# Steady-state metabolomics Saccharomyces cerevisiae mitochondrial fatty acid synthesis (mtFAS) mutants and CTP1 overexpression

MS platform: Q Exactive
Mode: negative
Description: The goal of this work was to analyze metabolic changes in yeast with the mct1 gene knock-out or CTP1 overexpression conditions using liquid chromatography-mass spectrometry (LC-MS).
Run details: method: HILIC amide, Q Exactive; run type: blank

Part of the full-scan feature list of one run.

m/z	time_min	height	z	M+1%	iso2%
230.105	5.30	2.8e6	-	-	-
278.116	5.30	2.7e6	-	-	-
282.111	5.30	2.4e6	-	-	-
132.061	5.30	2.3e6	-	-	-
226.085	5.30	2.3e6	-	-	-
279.111	5.30	2.3e6	-	-	-
170.073	5.30	2.1e6	-	-	-
184.063	5.31	8.5e6	-	-	-
237.089	5.31	6.9e6	-	-	-
181.052	5.31	2.9e6	-	-	-
131.041	5.31	2.8e6	-	-	-
203.058	5.31	2.7e6	-	-	-
241.121	5.31	2.3e6	-	-	-
230.068	5.31	2.3e6	-	-	-
161.083	5.32	7.1e6	-	-	-
210.079	5.32	6.5e6	1	13	-
214.074	5.32	6.0e6	-	-	-
185.083	5.32	5.9e6	-	-	-
227.105	5.32	4.9e6	-	-	-
170.047	5.32	4.6e6	-	-	-
160.063	5.32	3.7e6	-	-	-
199.063	5.32	3.6e6	-	-	-
240.089	5.32	2.5e6	-	-	-
173.058	5.32	2.2e6	-	-	-
97.041	5.32	2.3e6	-	-	-
143.037	5.33	6.3e6	-	-	-
155.037	5.33	5.6e6	-	-	-
146.047	5.33	3.8e6	-	-	-
164.083	5.33	2.6e6	-	-	-
178.099	5.33	2.4e6	-	-	-
240.100	5.33	2.4e6	-	-	-
183.068	5.33	6.6e6	-	-	-
156.057	5.33	5.8e6	-	-	-
201.078	5.33	3.9e6	-	-	-
264.100	5.33	3.8e6	-	-	-
224.094	5.33	3.4e6	-	-	-
119.062	5.33	3.4e6	-	-	-
197.083	5.33	3.1e6	-	-	-
249.089	5.33	2.6e6	-	-	-
200.094	5.34	8.1e6	-	-	-
173.083	5.34	7.8e6	-	-	-
133.041	5.34	6.6e6	-	-	-
252.100	5.34	6.4e6	1	21	-
162.068	5.34	5.9e6	-	-	-
223.074	5.34	5.0e6	1	13	-
199.074	5.34	4.4e6	-	-	-
228.089	5.34	4.4e6	-	-	-
135.068	5.34	4.2e6	-	-	-
241.084	5.34	4.1e6	-	-	-
238.085	5.34	3.9e6	-	-	-
201.089	5.34	3.6e6	-	-	-
204.089	5.34	3.5e6	-	-	-
229.084	5.34	3.4e6	-	-	-
212.058	5.34	3.4e6	-	-	-
226.074	5.34	3.3e6	-	-	-
191.094	5.34	2.7e6	-	-	-
176.058	5.34	2.7e6	-	-	-
293.127	5.34	2.6e6	-	-	-
222.079	5.34	2.5e6	-	-	-
176.083	5.34	2.2e6	-	-	-
242.105	5.34	2.2e6	-	-	-
232.084	5.34	2.2e6	-	-	-
250.085	5.34	2.1e6	-	-	-
225.089	5.34	1.0e7	-	-	-
116.026	5.34	9.6e6	-	-	-
173.047	5.34	9.4e6	-	-	-
149.047	5.34	8.6e6	-	-	-
110.036	5.34	8.5e6	-	-	-
187.063	5.34	8.1e6	-	-	-
119.025	5.34	8.0e6	-	-	-
158.047	5.34	7.6e6	-	-	-
202.074	5.34	6.8e6	-	-	-
160.052	5.34	6.2e6	-	-	-
82.030	5.34	5.9e6	-	-	-
188.058	5.34	5.7e6	-	-	-
169.052	5.34	5.5e6	-	-	-
182.047	5.34	5.4e6	-	-	-
164.047	5.34	5.3e6	-	-	-
121.041	5.34	5.1e6	-	-	-
191.058	5.34	5.0e6	-	-	-
200.058	5.34	4.8e6	-	-	-
138.068	5.34	4.0e6	-	-	-
146.056	5.34	3.9e6	-	-	-
81.046	5.34	3.8e6	-	-	-
205.073	5.34	3.7e6	-	-	-
185.047	5.34	3.7e6	-	-	-
255.100	5.34	3.3e6	-	-	-
151.063	5.34	3.1e6	-	-	-
165.078	5.34	3.0e6	-	-	-
134.060	5.34	3.0e6	-	-	-
151.052	5.34	2.8e6	-	-	-
94.041	5.34	2.6e6	-	-	-
179.058	5.34	2.5e6	-	-	-
186.042	5.34	2.4e6	-	-	-
178.062	5.34	2.4e6	-	-	-
239.069	5.34	2.2e6	-	-	-
218.068	5.34	2.2e6	-	-	-
105.046	5.37	9.4e6	-	-	-
150.067	5.37	7.9e6	1	9	-
161.047	5.37	7.7e6	-	-	-
95.025	5.37	6.6e6	-	-	-
158.047	5.37	6.6e6	1	11	-
177.078	5.37	5.8e6	-	-	-
108.057	5.37	4.2e6	-	-	-
134.073	5.37	3.6e6	-	-	-
267.100	5.37	2.5e6	-	-	-
176.094	5.37	2.1e6	-	-	-
93.010	5.37	9.0e6	-	-	-
196.063	5.37	7.3e6	-	-	-
82.041	5.37	7.1e6	-	-	-
123.057	5.37	6.5e6	-	-	-
239.105	5.37	5.2e6	1	12	-
190.074	5.37	5.2e6	-	-	-
162.079	5.37	5.2e6	-	-	-
187.074	5.37	5.1e6	-	-	-
188.094	5.37	4.6e6	-	-	-
266.116	5.37	4.2e6	-	-	-
253.084	5.37	3.7e6	-	-	-
172.052	5.37	3.6e6	-	-	-
135.057	5.37	2.8e6	-	-	-
227.069	5.37	2.7e6	-	-	-
213.078	5.37	2.3e6	-	-	-
148.063	5.38	5.3e6	-	-	-
150.031	5.38	5.0e6	-	-	-
123.020	5.38	4.3e6	-	-	-
94.005	5.38	4.1e6	-	-	-
85.004	5.38	4.1e6	-	-	-
125.036	5.38	3.9e6	-	-	-
137.036	5.38	3.7e6	-	-	-
118.005	5.38	3.4e6	-	-	-
162.031	5.38	3.2e6	-	-	-
138.031	5.38	3.1e6	-	-	-
152.047	5.38	3.1e6	-	-	-
176.047	5.38	3.1e6	-	-	-
149.036	5.38	2.6e6	-	-	-
93.021	5.38	2.6e6	-	-	-
166.062	5.38	2.5e6	-	-	-
163.026	5.38	2.3e6	-	-	-
126.031	5.38	2.3e6	-	-	-
98.025	5.38	2.2e6	-	-	-
120.021	5.39	6.0e6	-	-	-
136.892	5.40	2.7e6	-	-	-
82.030	5.41	4.2e6	-	-	-
106.045	5.42	4.9e6	-	-	-
99.020	5.42	4.7e6	-	-	-
82.030	5.44	6.1e6	-	-	-
82.041	5.44	5.7e6	-	-	-
121.028	5.45	3.2e6	-	-	-
132.040	5.46	3.1e6	-	-	-
144.044	5.46	2.4e6	-	-	-
82.041	5.46	5.7e6	-	-	-
212.094	5.47	5.2e6	-	-	-
227.105	5.47	4.3e6	-	-	-
190.074	5.47	4.0e6	-	-	-
185.047	5.47	3.8e6	-	-	-
201.089	5.47	3.6e6	-	-	-
195.068	5.47	2.5e6	-	-	-
197.083	5.47	2.5e6	-	-	-
158.055	5.47	2.4e6	-	-	-
182.047	5.49	5.1e6	-	-	-
81.046	5.49	2.9e6	-	-	-
173.047	5.49	9.6e6	1	9	-
136.052	5.49	9.4e6	-	-	-
184.063	5.49	8.9e6	-	-	-
187.063	5.49	8.7e6	-	-	-
158.047	5.49	8.5e6	-	-	-
161.047	5.49	8.3e6	1	8	-
149.047	5.49	8.2e6	-	-	-
202.074	5.49	8.0e6	-	-	-
147.031	5.49	7.8e6	-	-	-
252.100	5.49	7.5e6	1	18	-
160.052	5.49	7.1e6	-	-	-
210.079	5.49	7.0e6	1	15	-
237.089	5.49	6.9e6	-	-	-
133.041	5.49	6.9e6	-	-	-
211.074	5.49	6.7e6	-	-	-
196.063	5.49	6.5e6	1	11	-
214.074	5.49	6.2e6	-	-	-
183.068	5.49	6.0e6	-	-	-
177.078	5.49	6.0e6	-	-	-
155.037	5.49	6.0e6	-	-	-
188.058	5.49	5.9e6	-	-	-
156.057	5.49	5.8e6	-	-	-
174.079	5.49	5.7e6	-	-	-
135.031	5.49	5.7e6	-	-	-
143.037	5.49	5.6e6	-	-	-
216.089	5.49	5.1e6	-	-	-
169.052	5.49	5.1e6	-	-	-
200.058	5.49	5.1e6	-	-	-
170.047	5.49	5.0e6	-	-	-
142.041	5.49	4.9e6	-	-	-
164.047	5.49	4.7e6	-	-	-
158.036	5.49	4.7e6	-	-	-
191.058	5.49	4.7e6	-	-	-
146.047	5.49	4.6e6	-	-	-
199.074	5.49	4.6e6	-	-	-
238.085	5.49	4.5e6	-	-	-
223.074	5.49	4.3e6	-	-	-
264.100	5.49	4.1e6	-	-	-
205.073	5.49	4.1e6	-	-	-
229.084	5.49	4.1e6	-	-	-
241.084	5.49	3.9e6	-	-	-
204.089	5.49	3.7e6	-	-	-
240.089	5.49	3.7e6	-	-	-
212.058	5.49	3.6e6	-	-	-
255.100	5.49	3.5e6	-	-	-
160.063	5.49	3.4e6	-	-	-
251.105	5.49	3.2e6	-	-	-
197.058	5.49	3.1e6	-	-	-
230.105	5.49	3.0e6	-	-	-
203.094	5.49	2.9e6	-	-	-
203.058	5.49	2.8e6	-	-	-
227.069	5.49	2.8e6	-	-	-
181.052	5.49	2.7e6	-	-	-
278.116	5.49	2.7e6	-	-	-
305.127	5.49	2.7e6	-	-	-
249.089	5.49	2.7e6	-	-	-
178.099	5.49	2.6e6	-	-	-
291.111	5.49	2.6e6	-	-	-
218.068	5.49	2.5e6	-	-	-
244.084	5.49	2.5e6	-	-	-
170.073	5.49	2.5e6	-	-	-
179.058	5.49	2.5e6	-	-	-
239.069	5.49	2.4e6	-	-	-
279.111	5.49	2.4e6	-	-	-
276.100	5.49	2.3e6	-	-	-
213.078	5.49	2.3e6	-	-	-
267.100	5.49	2.2e6	-	-	-
226.110	5.49	2.2e6	-	-	-
257.079	5.49	2.2e6	-	-	-
198.042	5.49	2.2e6	-	-	-
200.094	5.50	7.7e6	1	13	-
173.083	5.50	7.0e6	-	-	-
161.083	5.50	6.4e6	-	-	-
189.078	5.50	6.3e6	1	15	-
121.041	5.50	6.2e6	-	-	-
185.083	5.50	5.7e6	1	16	30
187.074	5.50	4.9e6	-	-	-
148.063	5.50	4.9e6	-	-	-
239.105	5.50	4.5e6	-	-	-
162.079	5.50	4.2e6	-	-	-
201.078	5.50	4.0e6	-	-	-
188.094	5.50	4.0e6	-	-	-
266.116	5.50	3.9e6	-	-	-
243.100	5.50	3.9e6	-	-	-
228.089	5.50	3.9e6	-	-	-
135.068	5.50	3.7e6	-	-	-
199.063	5.50	3.6e6	-	-	-
191.094	5.50	3.3e6	-	-	-
119.062	5.50	3.2e6	-	-	-
224.094	5.50	3.2e6	-	-	-
174.067	5.50	3.1e6	-	-	-
253.084	5.50	3.0e6	-	-	-
226.074	5.50	2.9e6	-	-	-
282.111	5.50	2.8e6	-	-	-
178.062	5.50	2.7e6	-	-	-
240.100	5.50	2.7e6	-	-	-
165.078	5.50	2.6e6	-	-	-
151.052	5.50	2.5e6	-	-	-
268.095	5.50	2.5e6	-	-	-
190.062	5.50	2.3e6	-	-	-
94.041	5.50	2.3e6	-	-	-
93.021	5.52	2.3e6	-	-	-
174.042	5.53	2.9e6	-	-	-
159.031	5.53	6.8e6	-	-	-
186.042	5.53	2.9e6	-	-	-
176.058	5.53	2.7e6	-	-	-
230.068	5.53	2.5e6	-	-	-
216.053	5.53	2.4e6	-	-	-
119.037	5.53	2.3e6	-	-	-
82.030	5.54	5.1e6	-	-	-
106.037	5.56	4.2e6	-	-	-
82.030	5.57	5.2e6	-	-	-
119.045	5.57	2.2e6	-	-	-
97.041	5.58	2.6e6	-	-	-
177.042	5.59	3.2e6	-	-	-
107.025	5.59	9.6e6	-	-	-
110.036	5.59	8.3e6	-	-	-
82.041	5.59	7.1e6	-	-	-
82.030	5.59	6.2e6	-	-	-
150.031	5.59	5.6e6	-	-	-
111.020	5.59	5.1e6	-	-	-
108.021	5.59	4.6e6	-	-	-
94.005	5.59	4.4e6	-	-	-
118.005	5.59	4.1e6	-	-	-
132.021	5.59	3.9e6	-	-	-
137.036	5.59	3.8e6	-	-	-
81.046	5.59	3.7e6	-	-	-
135.020	5.59	3.6e6	-	-	-
104.026	5.59	3.5e6	-	-	-
125.036	5.59	3.5e6	-	-	-
93.021	5.59	3.3e6	-	-	-
97.005	5.59	3.2e6	-	-	-
124.015	5.59	3.1e6	-	-	-
165.042	5.59	2.9e6	-	-	-
96.009	5.59	2.9e6	-	-	-
121.028	5.59	2.9e6	-	-	-
102.010	5.59	2.6e6	-	-	-
112.016	5.59	2.6e6	-	-	-
136.016	5.59	2.5e6	-	-	-
123.032	5.59	2.4e6	-	-	-
151.026	5.59	2.1e6	-	-	-
145.016	5.59	2.1e6	-	-	-
134.895	5.60	9.7e6	-	-	-
106.045	5.62	3.6e6	-	-	-
117.021	5.64	5.9e6	-	-	-
141.021	5.64	4.2e6	-	-	-
144.021	5.64	3.2e6	-	-	-
140.026	5.64	2.9e6	-	-	-
176.047	5.64	2.8e6	-	-	-
189.042	5.64	2.5e6	-	-	-
175.026	5.64	2.5e6	-	-	-
93.021	5.64	2.4e6	-	-	-
94.005	5.65	3.6e6	-	-	-
82.041	5.66	5.3e6	-	-	-
82.030	5.66	4.8e6	-	-	-
82.030	5.70	4.6e6	-	-	-
106.037	5.72	4.0e6	-	-	-
150.067	5.73	8.3e6	1	9	-
146.073	5.73	7.7e6	1	9	-
162.068	5.73	6.2e6	1	13	-
96.057	5.73	5.8e6	-	-	-
82.030	5.73	5.7e6	-	-	-
134.073	5.73	3.7e6	-	-	-
106.037	5.73	3.3e6	-	-	-
164.083	5.73	3.3e6	-	-	-
81.046	5.73	3.2e6	-	-	-
79.030	5.73	2.3e6	-	-	-
82.041	5.73	5.8e6	-	-	-
135.057	5.73	3.0e6	-	-	-
123.057	5.73	6.8e6	-	-	-
108.057	5.73	4.2e6	-	-	-
158.073	5.73	3.8e6	-	-	-
138.068	5.73	3.4e6	-	-	-
94.005	5.73	2.9e6	-	-	-
176.083	5.73	2.8e6	-	-	-
166.062	5.73	2.1e6	-	-	-
134.895	5.74	5.3e6	-	-	-
82.030	5.76	3.0e6	-	-	-
141.021	5.77	4.6e6	-	-	-
140.026	5.77	2.7e6	-	-	-
167.037	5.77	2.5e6	-	-	-
134.895	5.77	5.4e6	-	-	-
94.005	5.78	2.5e6	-	-	-
82.030	5.81	4.6e6	-	-	-
82.041	5.81	4.5e6	-	-	-
82.030	5.83	4.3e6	-	-	-
82.041	5.83	4.4e6	-	-	-
162.079	5.83	3.0e6	-	-	-
252.100	5.83	2.9e6	-	-	-
160.063	5.84	2.1e6	-	-	-
186.079	5.84	8.4e6	1	11	-
172.063	5.84	7.9e6	-	-	-
146.073	5.84	6.5e6	-	-	-
198.079	5.84	6.4e6	1	15	-
173.083	5.84	5.7e6	-	-	-
200.094	5.84	5.6e6	-	-	-
225.089	5.84	5.3e6	-	-	-
213.089	5.84	5.0e6	-	-	-
187.063	5.84	5.0e6	-	-	-
185.083	5.84	4.7e6	-	-	-
210.079	5.84	4.6e6	-	-	-
110.036	5.84	4.5e6	-	-	-
184.063	5.84	4.0e6	-	-	-
212.094	5.84	3.6e6	1	12	-
237.089	5.84	3.6e6	-	-	-
202.074	5.84	3.5e6	1	13	-
196.063	5.84	3.5e6	-	-	-
158.047	5.84	3.3e6	-	-	-
216.089	5.84	3.2e6	-	-	-
201.078	5.84	3.2e6	-	-	-
134.073	5.84	2.9e6	-	-	-
239.105	5.84	2.8e6	-	-	-
119.062	5.84	2.8e6	-	-	-
211.074	5.84	2.7e6	-	-	-
174.067	5.84	2.7e6	-	-	-
228.089	5.84	2.5e6	-	-	-
205.073	5.84	2.5e6	-	-	-
204.089	5.84	2.4e6	-	-	-
190.074	5.84	2.4e6	-	-	-
135.057	5.84	2.3e6	-	-	-
188.058	5.84	2.3e6	-	-	-
164.083	5.84	2.3e6	-	-	-
227.105	5.84	2.2e6	-	-	-
176.083	5.84	2.2e6	-	-	-
191.094	5.84	2.1e6	-	-	-
116.929	5.85	8.3e6	-	-	-
85.004	5.85	4.0e6	-	-	-
115.921	5.85	3.7e6	-	-	-
149.047	5.88	6.0e6	-	-	-
82.041	5.88	5.9e6	-	-	-
211.074	5.88	5.3e6	-	-	-
120.021	5.88	5.2e6	-	-	-
223.074	5.88	4.2e6	-	-	-
147.032	5.88	4.0e6	-	-	-
200.058	5.88	3.6e6	-	-	-
215.094	5.88	3.3e6	-	-	-
240.089	5.88	3.3e6	-	-	-
266.116	5.88	2.9e6	-	-	-
249.089	5.88	2.5e6	-	-	-
